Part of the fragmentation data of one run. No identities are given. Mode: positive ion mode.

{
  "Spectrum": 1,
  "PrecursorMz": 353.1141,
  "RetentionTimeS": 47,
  "mz": [307.1071, 263.0837, 308.1132, 237.0653, 219.0524, 175.0277, 281.0974, 258.8557, 191.0425, 176.0353, 298.3353],
  "relInt": [100, 18, 14, 13, 9, 7, 5, 4, 4, 3, 3]
}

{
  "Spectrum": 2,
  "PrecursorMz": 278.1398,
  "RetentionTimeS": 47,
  "mz": [278.1385, 251.0810, 138.0535, 95.0852, 233.0686, 189.0429, 181.0390, 252.0784, 207.0603, 195.9089, 123.0798, 221.1144, 223.0472, 224.8967, 139.0614, 163.0284, 205.0394, 220.0634, 258.9753, 100.9915, 206.0444, 141.0891, 164.0454, 250.0853],
  "relInt": [100, 18, 12, 10, 7, 5, 4, 3, 3, 3, 3, 2, 2, 2, 2, 1, 1, 1, 1, 1, 1, 1, 1, 1]
}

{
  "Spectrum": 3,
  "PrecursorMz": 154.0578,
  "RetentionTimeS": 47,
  "mz": [154.0572, 120.0307, 132.0457, 134.0407, 132.0049, 135.9512, 141.0494, 136.1085, 147.9954, 105.0407, 121.0100, 106.9909],
  "relInt": [100, 22, 21, 20, 19, 19, 15, 14, 12, 9, 8, 8]
}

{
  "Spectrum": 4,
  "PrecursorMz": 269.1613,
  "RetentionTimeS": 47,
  "mz": [269.1607, 145.0848, 89.0592, 101.0627, 234.9504, 171.1189, 252.9926, 102.0640, 251.1466, 182.1224, 223.0444, 163.0956, 165.0580, 107.0658, 188.8595, 225.1286, 207.1233],
  "relInt": [100, 20, 19, 16, 13, 11, 11, 10, 10, 9, 9, 9, 9, 9, 8, 8, 7]
}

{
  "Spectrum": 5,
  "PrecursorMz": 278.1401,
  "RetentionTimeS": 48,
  "mz": [278.1391, 95.0852, 251.0803, 138.0548, 219.0531, 237.0704, 96.0890, 233.0704, 249.1021, 248.9442, 265.8736, 232.9219, 181.0348, 189.0407, 207.0549, 236.9834, 269.9416, 252.0877, 209.0744, 123.0770, 157.0851, 238.0703, 251.0235, 194.9063, 163.0279, 251.8593],
  "relInt": [100, 11, 8, 8, 5, 5, 4, 4, 3, 3, 2, 2, 2, 2, 2, 2, 2, 1, 1, 1, 1, 1, 1, 1, 1, 1]
}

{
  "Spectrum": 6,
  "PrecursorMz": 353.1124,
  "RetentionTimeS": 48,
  "mz": [307.1059, 219.0557, 237.0648, 308.1133, 263.0830, 281.0882, 308.1551, 264.0831, 238.0687, 353.1076, 209.0681, 289.1094, 215.0192, 158.1170, 351.1090, 219.9513, 208.9326, 219.0226],
  "relInt": [100, 27, 19, 13, 13, 7, 5, 5, 5, 5, 4, 4, 4, 3, 3, 3, 3, 3]
}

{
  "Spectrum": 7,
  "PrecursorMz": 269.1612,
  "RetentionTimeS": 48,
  "mz": [269.1609, 101.0612, 145.0833, 133.0883, 163.0956, 135.0997, 249.0939, 234.9483, 251.1461, 249.0746, 107.0695, 251.9554, 234.9292, 246.0734, 134.0903, 224.9186, 152.0979, 251.0799, 103.0760, 225.1275],
  "relInt": [100, 92, 41, 32, 26, 25, 22, 21, 16, 16, 16, 15, 14, 14, 12, 12, 11, 10, 9, 8]
}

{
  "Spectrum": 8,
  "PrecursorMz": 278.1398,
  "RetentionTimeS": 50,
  "mz": [278.1389, 251.0808, 237.0661, 138.0566, 209.0703, 233.0691, 207.0599, 95.0872, 219.0730, 105.0612, 151.0266, 219.0527, 208.0564, 248.9467, 231.0906, 96.0912, 233.0280, 138.0900, 260.0607, 189.0407, 200.9312, 234.0743, 173.0465, 250.9779, 158.0813, 116.0736, 181.0421, 96.1236],
  "relInt": [100, 26, 22, 16, 10, 10, 8, 7, 7, 6, 6, 6, 5, 5, 5, 5, 5, 5, 3, 3, 3, 3, 3, 3, 3, 2, 2, 2]
}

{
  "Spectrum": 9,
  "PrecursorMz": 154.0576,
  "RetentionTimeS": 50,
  "mz": [154.0555, 108.0353, 125.0072, 129.9918, 141.0489, 110.0273, 145.0213, 134.9867, 135.9421, 151.0234],
  "relInt": [100, 15, 13, 13, 12, 11, 10, 9, 9, 2]
}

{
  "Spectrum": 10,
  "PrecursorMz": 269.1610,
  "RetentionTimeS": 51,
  "mz": [269.1589, 101.0612, 145.0866, 181.1035, 107.0685, 252.9646, 117.0989, 133.0855, 251.2433, 207.1245, 209.9326, 135.0989, 151.0973, 225.1265, 227.1887, 210.9915, 257.9734, 107.0829, 163.0938, 263.0571, 149.1024, 119.0723, 235.2045, 145.1361, 157.0803],
  "relInt": [100, 22, 19, 14, 14, 13, 10, 10, 10, 9, 8, 8, 7, 7, 7, 7, 7, 7, 7, 7, 6, 6, 5, 4, 2]
}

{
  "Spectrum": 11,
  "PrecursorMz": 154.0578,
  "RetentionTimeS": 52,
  "mz": [154.0579, 96.0356, 138.1050, 119.0354, 137.0126, 136.1327, 125.9569],
  "relInt": [100, 21, 19, 17, 14, 10, 7]
}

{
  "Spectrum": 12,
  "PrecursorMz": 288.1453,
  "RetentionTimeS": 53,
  "mz": [288.1455, 269.1597, 228.1214, 242.1368, 270.1651, 148.0594, 145.0880, 241.0360, 119.0726, 269.1124, 229.1342, 95.0819, 107.0657, 157.0903, 154.0788, 123.0788, 271.1653, 249.9886, 87.0347, 201.1167, 259.0403, 243.1459, 133.0868, 141.0922, 163.1007, 286.1574, 286.1916, 88.0399],
  "relInt": [100, 23, 14, 13, 10, 3, 3, 3, 2, 2, 2, 2, 2, 2, 2, 2, 2, 1, 1, 1, 1, 1, 1, 1, 1, 1, 1, 1]
}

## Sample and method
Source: Homo sapiens
MS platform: maXis
Study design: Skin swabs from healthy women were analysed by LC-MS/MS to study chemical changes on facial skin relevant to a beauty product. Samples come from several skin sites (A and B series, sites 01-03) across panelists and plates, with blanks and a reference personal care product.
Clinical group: healthy
Extract: ethanol-water 1:1
Material: facial skin swab
Method: C18 reverse phase, ESI positive, maXis
Dataset: Shiseido skin samples
Keywords: skin, beauty products
